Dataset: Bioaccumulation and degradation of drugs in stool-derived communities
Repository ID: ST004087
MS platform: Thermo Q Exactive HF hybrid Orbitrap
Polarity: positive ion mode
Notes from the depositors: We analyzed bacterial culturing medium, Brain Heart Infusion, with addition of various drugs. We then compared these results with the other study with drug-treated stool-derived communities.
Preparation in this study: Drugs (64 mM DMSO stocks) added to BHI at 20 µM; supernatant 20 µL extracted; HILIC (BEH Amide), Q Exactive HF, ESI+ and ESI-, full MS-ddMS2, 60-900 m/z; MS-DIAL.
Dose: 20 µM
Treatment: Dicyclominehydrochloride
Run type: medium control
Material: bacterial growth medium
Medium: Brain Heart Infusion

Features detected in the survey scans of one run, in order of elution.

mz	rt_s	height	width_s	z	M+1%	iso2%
227.1888	43	1.1e6	6	-	-	-
237.1849	43	1.0e6	4	-	-	-
239.1391	43	8.0e5	7	-	-	-
288.1341	43	6.8e5	5	-	-	-
246.1336	43	6.3e5	7	-	-	-
387.2032	43	5.9e5	2	-	-	-
114.0916	44	1.5e6	62	-	-	-
201.1234	44	1.2e6	6	-	-	-
309.1557	44	1.1e6	3	-	-	-
208.0970	44	1.1e6	4	-	-	-
213.1023	44	1.1e6	4	-	-	-
301.0481	44	1.0e6	4	-	-	-
296.1354	44	9.7e5	5	-	-	-
108.0008	44	5.8e5	3	-	-	-
140.9959	44	5.3e5	12	-	-	-
210.1237	44	3.7e5	3	-	-	-
308.2586	44	3.6e6	6	-	-	-
342.0745	44	9.6e5	4	-	-	-
331.9154	44	8.9e5	3	-	-	-
132.0656	44	6.6e5	2	-	-	-
169.9774	44	4.3e5	8	-	-	-
156.0656	45	3.6e6	3	-	-	-
184.9856	45	3.5e6	18	-	-	-
174.0762	45	2.0e6	3	-	-	-
511.2555	45	1.1e6	4	-	-	-
439.1324	45	5.9e5	3	-	-	-
296.0693	45	5.8e5	2	-	-	-
196.0969	45	4.2e5	4	-	-	-
139.9879	45	1.3e6	17	-	-	-
159.1129	45	1.3e6	7	-	-	-
196.0582	45	5.8e5	3	-	-	-
301.1185	45	4.1e5	5	-	-	-
303.1553	45	3.5e5	8	-	-	-
266.1500	45	3.4e5	4	-	-	-
291.1550	45	1.2e6	5	-	-	-
223.9884	45	7.0e5	17	-	-	-
291.1344	45	5.6e5	7	-	-	-
247.1074	46	8.5e5	5	-	-	-
252.1232	46	7.9e5	4	-	-	-
202.1075	46	4.5e5	6	-	-	-
